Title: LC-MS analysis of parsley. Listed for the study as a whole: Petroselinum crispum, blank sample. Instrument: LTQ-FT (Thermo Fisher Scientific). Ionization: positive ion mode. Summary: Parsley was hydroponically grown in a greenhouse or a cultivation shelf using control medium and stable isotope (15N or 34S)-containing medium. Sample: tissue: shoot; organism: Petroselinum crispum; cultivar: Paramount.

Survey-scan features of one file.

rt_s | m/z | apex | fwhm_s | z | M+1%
2598 | 527.2591 | 2.0e4 | 20 | - | -
2598 | 207.0861 | 1.3e4 | 45 | - | -
2603 | 369.1178 | 2.0e5 | 23 | - | -
2603 | 341.1378 | 9.0e4 | 23 | - | -
2603 | 395.1912 | 8.7e4 | 27 | - | -
2603 | 537.3266 | 8.0e4 | 48 | - | -
2603 | 412.2183 | 6.7e4 | 23 | - | -
2603 | 406.2444 | 6.2e4 | 18 | - | -
2603 | 831.3234 | 5.2e4 | 49 | - | -
2603 | 377.1804 | 4.6e4 | 14 | - | -
2603 | 477.1992 | 3.2e4 | 27 | - | -
2603 | 427.1970 | 2.7e4 | 19 | - | -
2603 | 612.2463 | 2.7e4 | 51 | - | -
2603 | 771.3972 | 1.9e4 | 31 | - | -
2603 | 832.3155 | 1.8e4 | 27 | - | -
2603 | 446.1635 | 1.4e4 | 26 | - | -
2608 | 548.3080 | 1.9e5 | 13 | - | -
2608 | 643.3175 | 1.2e5 | 30 | 1 | 37
2608 | 309.1729 | 8.2e4 | 18 | - | -
2608 | 372.2409 | 5.7e4 | 18 | - | -
2608 | 699.3853 | 4.2e4 | 41 | - | -
2608 | 551.1387 | 3.8e4 | 17 | - | -
2608 | 462.2321 | 3.1e4 | 48 | - | -
2608 | 455.2260 | 3.0e4 | 14 | - | -
2612 | 444.2803 | 1.4e5 | 20 | - | -
2612 | 540.2435 | 1.2e5 | 20 | - | -
2612 | 616.2608 | 1.1e5 | 17 | 1 | 39
2612 | 546.3131 | 9.5e4 | 11 | - | -
2612 | 450.1971 | 8.2e4 | 28 | - | -
2612 | 441.2332 | 7.1e4 | 22 | - | -
2612 | 547.3355 | 6.9e4 | 17 | - | -
2612 | 657.2685 | 5.7e4 | 26 | - | -
2612 | 321.0793 | 4.6e4 | 20 | - | -
2612 | 421.2057 | 4.1e4 | 17 | - | -
2612 | 237.1126 | 2.9e4 | 15 | - | -
2616 | 539.3424 | 8.6e4 | 87 | 1 | 33
2616 | 859.4165 | 5.3e4 | 52 | - | -
2616 | 509.1049 | 5.1e4 | 24 | - | -
2616 | 463.2159 | 4.7e4 | 15 | - | -
2616 | 289.0913 | 4.4e4 | 19 | - | -
2616 | 513.2542 | 4.0e4 | 23 | - | -
2616 | 374.1286 | 4.0e4 | 19 | - | -
2616 | 878.4499 | 4.0e4 | 25 | - | -
2616 | 476.1780 | 4.0e4 | 23 | - | -
2616 | 697.3634 | 3.9e4 | 25 | 1 | 34
2616 | 325.1135 | 3.5e4 | 15 | - | -
2616 | 348.1280 | 3.3e4 | 24 | - | -
2620 | 515.2886 | 1.5e5 | 15 | - | -
2620 | 861.4320 | 9.1e4 | 60 | 1 | 42
2620 | 433.1702 | 7.5e4 | 28 | - | -
2620 | 483.2617 | 6.8e4 | 19 | - | -
2620 | 595.1642 | 5.4e4 | 19 | - | -
2620 | 605.3390 | 5.3e4 | 11 | - | -
2620 | 387.2014 | 4.7e4 | 19 | - | -
2620 | 878.4614 | 4.7e4 | 60 | - | -
2620 | 271.1670 | 3.5e4 | 11 | - | -
2624 | 652.4123 | 2.1e5 | 15 | - | -
2624 | 639.1555 | 7.3e4 | 15 | - | -
2624 | 436.2176 | 7.2e4 | 19 | - | -
2624 | 679.3524 | 4.9e4 | 34 | - | -
2624 | 387.1643 | 4.0e4 | 15 | - | -
2624 | 538.3268 | 3.0e4 | 28 | - | -
2627 | 474.3271 | 1.9e5 | 18 | 1 | 23
2627 | 473.2022 | 1.0e5 | 18 | - | -
2627 | 506.2989 | 6.7e4 | 14 | - | -
2627 | 714.3918 | 6.5e4 | 18 | - | -
2627 | 575.2424 | 4.2e4 | 14 | - | -
2627 | 451.2505 | 3.7e4 | 18 | - | -
2627 | 661.3435 | 3.4e4 | 31 | - | -
2627 | 615.2650 | 2.5e4 | 16 | - | -
2631 | 482.2591 | 7.2e4 | 26 | - | -
2631 | 549.1454 | 5.4e4 | 14 | - | -
2631 | 876.4486 | 4.9e4 | 34 | - | -
2631 | 490.2304 | 2.7e4 | 22 | - | -
2634 | 457.2425 | 3.3e4 | 15 | - | -
2634 | 434.2728 | 1.8e4 | 18 | - | -
2637 | 492.2088 | 1.4e5 | 18 | - | -
2637 | 475.2174 | 1.2e5 | 22 | 1 | 23
2637 | 501.2332 | 1.1e5 | 14 | 1 | 30
2637 | 433.1130 | 5.5e4 | 18 | - | -
2637 | 363.1799 | 5.5e4 | 11 | - | -
2637 | 542.2577 | 5.1e4 | 11 | - | -
2637 | 721.2476 | 4.5e4 | 14 | - | -
2637 | 369.1897 | 2.2e4 | 15 | - | -
2637 | 580.2974 | 1.7e4 | 14 | - | -
2639 | 586.2488 | 8.3e4 | 18 | - | -
2639 | 592.2236 | 6.6e4 | 11 | - | -
2639 | 548.3079 | 3.9e4 | 18 | - | -
2639 | 415.1591 | 3.2e4 | 39 | - | -
2639 | 476.2192 | 2.8e4 | 23 | - | -
2639 | 517.1415 | 2.8e4 | 15 | - | -
2639 | 315.1808 | 1.3e4 | 24 | - | -
2642 | 638.2287 | 7.2e4 | 15 | - | -
2642 | 541.2043 | 4.5e4 | 15 | - | -
2642 | 614.2654 | 3.7e4 | 37 | - | -
2642 | 351.1321 | 2.5e4 | 15 | - | -
2642 | 663.2566 | 1.3e4 | 16 | - | -
2645 | 399.1652 | 7.4e4 | 19 | - | -
2645 | 455.1314 | 6.2e4 | 19 | - | -
2645 | 681.3683 | 4.5e4 | 29 | - | -
2645 | 663.3599 | 4.4e4 | 21 | - | -
2645 | 350.2175 | 3.0e4 | 63 | - | -
2649 | 538.2290 | 1.0e5 | 19 | 1 | 31
2649 | 339.1063 | 6.5e4 | 23 | - | -
2649 | 685.4017 | 5.4e4 | 31 | 1 | 38
2649 | 341.1382 | 4.8e4 | 16 | - | -
2649 | 716.4057 | 4.5e4 | 19 | - | -
2649 | 475.1522 | 4.2e4 | 19 | - | -
2649 | 363.1642 | 3.3e4 | 21 | - | -
2649 | 964.4506 | 2.3e4 | 21 | - | -
2649 | 412.2175 | 1.4e4 | 23 | - | -
2654 | 509.2224 | 6.9e4 | 17 | - | -
2654 | 380.1920 | 4.2e4 | 25 | - | -
2654 | 387.1637 | 4.1e4 | 21 | - | -
2654 | 627.3189 | 3.4e4 | 20 | - | -
2654 | 395.0729 | 2.5e4 | 16 | - | -
2658 | 529.2675 | 2.0e5 | 18 | - | -
2658 | 592.3342 | 1.2e5 | 18 | - | -
2658 | 366.0980 | 1.2e5 | 24 | - | -
2658 | 435.1289 | 6.7e4 | 18 | - | -
2658 | 346.1858 | 6.3e4 | 18 | - | -
2658 | 459.1711 | 4.9e4 | 16 | - | -
2658 | 587.2351 | 4.2e4 | 18 | - | -
2658 | 348.0740 | 4.0e4 | 21 | - | -
2658 | 876.4444 | 3.7e4 | 41 | - | -
2658 | 540.3430 | 3.4e4 | 27 | - | -
2658 | 569.2602 | 2.9e4 | 18 | - | -
2662 | 622.3833 | 1.9e5 | 16 | - | -
2662 | 666.3906 | 1.3e5 | 19 | 1 | 32
2662 | 611.1626 | 1.2e5 | 19 | - | -
2662 | 423.1286 | 1.1e5 | 19 | - | -
2662 | 559.3151 | 1.0e5 | 16 | - | -
2662 | 324.2071 | 3.0e4 | 644 | - | -
2662 | 612.2494 | 2.3e4 | 18 | - | -
2667 | 207.1016 | 1.1e5 | 15 | - | -
2667 | 667.1494 | 4.8e4 | 21 | - | -
2667 | 661.3418 | 2.1e4 | 29 | - | -
2667 | 441.2334 | 1.5e4 | 28 | - | -
2670 | 699.2645 | 1.1e5 | 37 | 1 | 37
2670 | 590.3387 | 6.0e4 | 14 | - | -
2670 | 520.2032 | 3.4e4 | 26 | - | -
2670 | 734.2998 | 3.3e4 | 34 | - | -
2670 | 313.1645 | 3.1e4 | 27 | - | -
2670 | 964.4642 | 2.2e4 | 40 | - | -
2670 | 878.4505 | 1.6e4 | 23 | - | -
2673 | 715.2766 | 8.2e4 | 25 | 1 | 33
2673 | 610.2384 | 3.5e4 | 20 | - | -
2673 | 523.3454 | 3.2e4 | 20 | - | -
2673 | 947.4341 | 3.1e4 | 61 | - | -
2673 | 511.3092 | 1.5e4 | 37 | - | -
2676 | 416.2671 | 1.6e5 | 16 | 1 | 24
2676 | 727.2063 | 1.3e5 | 16 | 1 | 30
2676 | 409.1653 | 6.4e4 | 16 | - | -
2676 | 465.1040 | 3.5e4 | 25 | - | -
2676 | 628.2648 | 2.4e4 | 29 | - | -
2676 | 372.2113 | 2.4e4 | 16 | - | -
2676 | 845.4422 | 1.7e4 | 28 | - | -
2676 | 771.3906 | 1.4e4 | 45 | - | -
2679 | 488.3068 | 1.3e5 | 21 | 1 | 24
2679 | 697.1599 | 1.2e5 | 21 | 1 | 26
2679 | 611.2336 | 9.1e4 | 20 | 1 | 28
2679 | 639.2586 | 3.3e4 | 50 | - | -
2679 | 490.1905 | 2.6e4 | 21 | - | -
2679 | 457.1503 | 2.6e4 | 21 | - | -
2683 | 677.1934 | 1.3e5 | 15 | - | -
2683 | 497.1134 | 1.3e5 | 18 | - | -
2683 | 401.1804 | 1.1e5 | 25 | 1 | 21
2683 | 659.1818 | 6.7e4 | 18 | - | -
2683 | 479.1023 | 5.9e4 | 15 | - | -
2683 | 715.1491 | 3.6e4 | 21 | - | -
2683 | 429.1381 | 3.4e4 | 29 | - | -
2683 | 499.0835 | 3.1e4 | 15 | - | -
2683 | 492.1694 | 3.1e4 | 18 | - | -
2683 | 448.2172 | 2.8e4 | 29 | - | -
2683 | 419.1928 | 2.8e4 | 44 | - | -
2683 | 515.1239 | 2.7e4 | 15 | - | -
2683 | 475.1424 | 2.6e4 | 18 | - | -
2687 | 518.3537 | 1.7e5 | 18 | - | -
2687 | 633.2400 | 9.5e4 | 18 | 1 | 42
2687 | 739.2042 | 8.5e4 | 18 | 1 | 40
2687 | 432.1495 | 3.4e4 | 15 | - | -
2687 | 383.1697 | 3.2e4 | 25 | - | -
2687 | 650.2694 | 3.1e4 | 15 | - | -
2687 | 415.1221 | 2.5e4 | 21 | - | -
2687 | 411.1307 | 2.2e4 | 19 | - | -
2691 | 622.1967 | 9.4e4 | 15 | 1 | 36
2691 | 685.3994 | 5.6e4 | 41 | - | -
2691 | 363.1657 | 3.5e4 | 15 | - | -
2691 | 962.4479 | 2.5e4 | 46 | - | -
2694 | 389.1805 | 1.7e5 | 19 | - | -
2694 | 550.3242 | 6.9e4 | 15 | - | -
2694 | 527.2449 | 6.5e4 | 15 | - | -
2694 | 406.2067 | 5.1e4 | 15 | - | -
2694 | 825.1704 | 3.9e4 | 20 | - | -
2694 | 589.2812 | 3.8e4 | 15 | - | -
2694 | 457.2435 | 1.9e4 | 46 | - | -
2698 | 699.3802 | 1.2e5 | 56 | 1 | 36
2698 | 537.3269 | 6.1e4 | 49 | - | -
2698 | 480.2085 | 4.1e4 | 21 | - | -
2698 | 463.1797 | 2.8e4 | 20 | - | -
2698 | 445.1691 | 2.5e4 | 16 | - | -
2698 | 492.2406 | 2.3e4 | 67 | - | -
2702 | 585.3307 | 2.1e5 | 17 | - | -
2702 | 476.2124 | 2.0e5 | 21 | - | -
2702 | 659.3073 | 1.9e5 | 17 | 1 | 29
2702 | 573.2935 | 1.6e5 | 17 | - | -
2702 | 636.3590 | 7.8e4 | 22 | - | -
2702 | 475.2184 | 5.5e4 | 29 | - | -
2702 | 339.0921 | 4.2e4 | 47 | - | -
2702 | 462.2306 | 2.3e4 | 46 | - | -
2702 | 496.2364 | 2.3e4 | 29 | - | -
2702 | 399.1658 | 2.2e4 | 48 | - | -
2702 | 714.3967 | 1.5e4 | 29 | - | -
2702 | 287.2219 | 1.4e4 | 171 | - | -
2707 | 648.2141 | 9.2e4 | 18 | - | -
2707 | 511.1453 | 7.7e4 | 22 | - | -
2707 | 683.3838 | 3.0e4 | 26 | - | -
2707 | 225.0969 | 2.6e4 | 88 | - | -
2712 | 701.3955 | 9.0e4 | 25 | - | -
2712 | 697.3653 | 6.4e4 | 37 | - | -
2712 | 699.2766 | 5.5e4 | 31 | 1 | 36
2712 | 657.2714 | 2.6e4 | 41 | - | -
2712 | 716.4074 | 1.9e4 | 31 | - | -
2712 | 295.1019 | 1.5e4 | 46 | - | -
2716 | 637.1413 | 8.7e4 | 21 | - | -
2716 | 430.2650 | 5.9e4 | 19 | - | -
2716 | 1021.4708 | 4.8e4 | 16 | - | -
2716 | 611.1608 | 4.2e4 | 28 | - | -
2716 | 313.1644 | 3.7e4 | 31 | - | -
2716 | 663.3598 | 3.0e4 | 19 | - | -
2716 | 463.1224 | 2.9e4 | 18 | - | -
2716 | 376.2324 | 1.8e4 | 14 | - | -
2720 | 520.2029 | 1.9e5 | 19 | - | -
2720 | 427.1598 | 1.1e5 | 17 | - | -
2720 | 594.3514 | 5.1e4 | 19 | - | -
2720 | 522.2904 | 2.3e4 | 46 | - | -
2720 | 672.2491 | 2.0e4 | 24 | - | -
2720 | 521.3320 | 1.8e4 | 17 | - | -
2720 | 519.3207 | 1.6e4 | 14 | - | -
2723 | 505.3356 | 9.4e4 | 9 | - | -
2723 | 453.1147 | 6.9e4 | 13 | - | -
2723 | 523.3468 | 5.9e4 | 34 | - | -
2723 | 540.3762 | 4.7e4 | 13 | - | -
2723 | 522.2197 | 4.2e4 | 17 | - | -
2723 | 487.3262 | 3.5e4 | 26 | - | -
2725 | 473.2029 | 5.2e4 | 23 | - | -
2725 | 771.4025 | 4.8e4 | 52 | - | -
2725 | 406.2441 | 3.2e4 | 21 | - | -
2725 | 554.3539 | 3.2e4 | 22 | - | -
2729 | 862.2973 | 1.9e5 | 12 | - | -
2729 | 451.0639 | 1.1e5 | 23 | 1 | 28
2729 | 702.2563 | 4.5e4 | 16 | - | -
2729 | 920.3395 | 4.3e4 | 13 | - | -
2729 | 397.1504 | 3.4e4 | 23 | - | -
2729 | 435.0897 | 2.7e4 | 23 | - | -
2732 | 651.1561 | 2.1e5 | 17 | 1 | 28
2732 | 453.1918 | 1.9e5 | 19 | - | -
2732 | 739.2674 | 1.7e5 | 17 | - | -
2732 | 903.3153 | 1.4e5 | 19 | 1 | 51
2732 | 290.0859 | 1.2e5 | 23 | - | -
2732 | 724.2299 | 9.0e4 | 16 | - | -
2732 | 437.2171 | 7.5e4 | 23 | - | -
2732 | 395.0967 | 5.7e4 | 24 | - | -
2732 | 515.1220 | 4.8e4 | 13 | - | -
2736 | 555.2781 | 2.1e5 | 17 | 1 | 29
2736 | 487.2745 | 1.9e5 | 17 | - | -
2736 | 661.1593 | 1.9e5 | 17 | 1 | 27
2736 | 562.3807 | 1.5e5 | 17 | - | -
2736 | 573.1667 | 1.3e5 | 17 | - | -
2736 | 537.1465 | 7.4e4 | 14 | - | -
2736 | 231.0498 | 5.2e4 | 20 | - | -
2736 | 391.2840 | 5.0e4 | 1433 | - | -
2739 | 617.3199 | 1.9e5 | 17 | - | -
2739 | 631.2092 | 1.6e5 | 17 | - | -
2739 | 509.1059 | 1.4e5 | 24 | - | -
2739 | 629.3559 | 1.1e5 | 10 | - | -
2739 | 525.2313 | 8.7e4 | 20 | - | -
2739 | 361.0956 | 7.7e4 | 20 | - | -
2739 | 341.1378 | 7.3e4 | 23 | - | -
2739 | 532.3326 | 5.2e4 | 20 | - | -
2739 | 1381.2837 | 4.9e4 | 19 | - | -
2739 | 502.2994 | 2.8e4 | 31 | - | -
2743 | 696.4394 | 1.3e5 | 13 | - | -
2743 | 458.1665 | 8.1e4 | 26 | - | -
2743 | 619.2030 | 4.5e4 | 30 | - | -
2746 | 522.2907 | 9.3e4 | 12 | - | -
2746 | 425.2347 | 4.7e4 | 12 | - | -
2749 | 271.0600 | 6.8e4 | 35 | - | -
2749 | 1133.3262 | 5.0e4 | 28 | - | -
2749 | 564.4921 | 1.3e4 | 17 | - | -
2752 | 624.2323 | 3.6e4 | 17 | - | -
2752 | 113.0337 | 3.1e4 | 24 | - | -
2752 | 564.8598 | 2.8e4 | 17 | - | -
2752 | 435.1806 | 2.6e4 | 14 | - | -
2752 | 564.7993 | 2.3e4 | 28 | - | -
2752 | 565.4795 | 1.6e4 | 15 | - | -
2755 | 565.0301 | 6.5e4 | 24 | - | -
2755 | 565.3093 | 5.0e4 | 27 | - | -
2755 | 403.1487 | 3.0e4 | 15 | - | -
2755 | 1171.3652 | 2.5e4 | 14 | - | -
2757 | 671.2550 | 1.5e5 | 21 | 1 | 43
2757 | 507.2054 | 3.9e4 | 21 | - | -
2757 | 416.1640 | 3.2e4 | 14 | - | -
2757 | 564.8303 | 2.2e4 | 21 | - | -
2760 | 688.2822 | 6.6e4 | 30 | - | -
2763 | 482.2595 | 1.1e5 | 15 | - | -
2763 | 523.3476 | 6.7e4 | 19 | - | -
2763 | 285.1698 | 3.5e4 | 17 | - | -
2763 | 349.1190 | 2.9e4 | 18 | - | -
2763 | 505.3406 | 1.5e4 | 22 | - | -
2766 | 371.2068 | 1.6e5 | 17 | - | -
2766 | 389.1826 | 1.8e4 | 18 | - | -
2766 | 198.1847 | 1.4e4 | 20 | - | -
2770 | 475.2188 | 8.1e4 | 21 | - | -
2770 | 681.1667 | 6.2e4 | 21 | - | -
2770 | 725.1583 | 5.2e4 | 15 | - | -
2770 | 492.2450 | 3.8e4 | 19 | - | -
2770 | 508.2369 | 3.0e4 | 13 | - | -
2774 | 611.2334 | 1.6e5 | 19 | - | -
2774 | 873.2082 | 1.3e5 | 18 | - | -
2774 | 783.1964 | 1.1e5 | 22 | - | -
2774 | 474.2914 | 9.0e4 | 15 | - | -
2774 | 609.2169 | 8.4e4 | 22 | - | -
2774 | 903.2152 | 5.9e4 | 12 | - | -
2774 | 628.2615 | 5.4e4 | 19 | - | -
2774 | 360.1653 | 3.6e4 | 12 | - | -
2778 | 411.1287 | 1.5e5 | 22 | - | -
2778 | 661.3467 | 1.1e5 | 19 | - | -
2778 | 874.3055 | 8.1e4 | 15 | - | -
2778 | 503.1916 | 7.9e4 | 19 | - | -
2778 | 857.2727 | 6.4e4 | 15 | - | -
2778 | 467.0948 | 6.0e4 | 15 | - | -
2778 | 401.1810 | 6.0e4 | 15 | - | -
2778 | 771.4015 | 5.3e4 | 34 | - | -
2778 | 506.2239 | 5.3e4 | 19 | - | -
2778 | 677.1961 | 5.1e4 | 15 | - | -
2778 | 346.1281 | 4.7e4 | 15 | - | -
2778 | 788.4277 | 3.1e4 | 18 | - | -
2781 | 462.2337 | 1.3e5 | 15 | - | -
2781 | 467.2847 | 9.6e4 | 15 | - | -
2781 | 606.4060 | 7.7e4 | 15 | - | -
2781 | 484.3105 | 3.1e4 | 14 | - | -
2781 | 419.1902 | 2.6e4 | 19 | - | -
2781 | 476.1795 | 2.2e4 | 24 | - | -
2785 | 459.2614 | 1.9e5 | 18 | - | -
2785 | 1023.2996 | 1.3e5 | 10 | - | -
2785 | 463.1236 | 8.4e4 | 17 | - | -
2785 | 699.2794 | 8.3e4 | 29 | 1 | 38
2785 | 481.2440 | 7.0e4 | 21 | 1 | 24
2785 | 503.3214 | 6.0e4 | 21 | - | -
2785 | 531.3018 | 5.5e4 | 14 | - | -
2785 | 491.1749 | 3.8e4 | 21 | - | -
2789 | 569.2578 | 4.2e4 | 17 | - | -
2789 | 508.2048 | 2.8e4 | 13 | - | -
2792 | 785.3765 | 3.2e4 | 52 | - | -
2795 | 562.2133 | 1.3e5 | 17 | - | -
2795 | 699.3820 | 8.7e4 | 57 | 1 | 36
2795 | 545.1854 | 3.9e4 | 13 | - | -
2795 | 1066.3120 | 3.2e4 | 14 | - | -
2795 | 931.4366 | 3.0e4 | 34 | - | -
2795 | 287.2227 | 1.6e4 | 103 | - | -
2798 | 589.1923 | 1.3e5 | 17 | - | -
2798 | 612.2498 | 1.3e5 | 17 | 1 | 29
2798 | 425.0922 | 7.9e4 | 17 | - | -
2798 | 430.1345 | 7.7e4 | 16 | - | -
2798 | 624.2312 | 5.3e4 | 17 | - | -
2798 | 933.2332 | 3.8e4 | 14 | - | -
2798 | 716.4043 | 2.7e4 | 41 | - | -
2798 | 625.2266 | 1.5e4 | 23 | - | -
2802 | 770.4584 | 1.4e5 | 16 | - | -
2802 | 845.4369 | 1.1e5 | 24 | 1 | 39
2802 | 862.4635 | 8.8e4 | 20 | - | -
2802 | 399.2151 | 7.9e4 | 20 | - | -
2802 | 506.2252 | 2.6e4 | 23 | - | -
2802 | 485.3109 | 2.5e4 | 16 | - | -
2802 | 771.3923 | 2.5e4 | 35 | - | -
2802 | 539.3661 | 1.6e4 | 24 | - | -
2806 | 813.2088 | 1.9e5 | 17 | - | -
2806 | 1261.3132 | 8.0e4 | 24 | - | -
2806 | 388.1605 | 5.9e4 | 20 | - | -
2806 | 432.2615 | 3.8e4 | 20 | - | -
2806 | 417.1729 | 3.3e4 | 20 | - | -
2806 | 489.3416 | 2.4e4 | 23 | - | -
2811 | 508.2387 | 7.2e4 | 17 | - | -
2811 | 323.2593 | 2.0e4 | 39 | - | -
2815 | 538.3593 | 7.7e4 | 20 | - | -
2815 | 225.0968 | 3.0e4 | 118 | - | -
2815 | 843.4269 | 2.5e4 | 17 | - | -
2815 | 594.9643 | 1.9e4 | 24 | - | -
2819 | 553.2854 | 4.1e4 | 28 | - | -
2819 | 860.4440 | 2.7e4 | 35 | - | -
2819 | 594.9974 | 1.8e4 | 24 | - | -
2822 | 434.2019 | 1.7e5 | 35 | - | -
2822 | 643.3314 | 1.6e5 | 15 | - | -
2822 | 523.3478 | 7.4e4 | 20 | - | -
2822 | 518.3178 | 6.2e4 | 19 | 1 | 22
2822 | 594.2709 | 5.0e4 | 15 | - | -
2822 | 1381.2838 | 2.8e4 | 31 | - | -
2822 | 857.3947 | 2.5e4 | 54 | - | -
2822 | 409.2873 | 2.4e4 | 28 | - | -
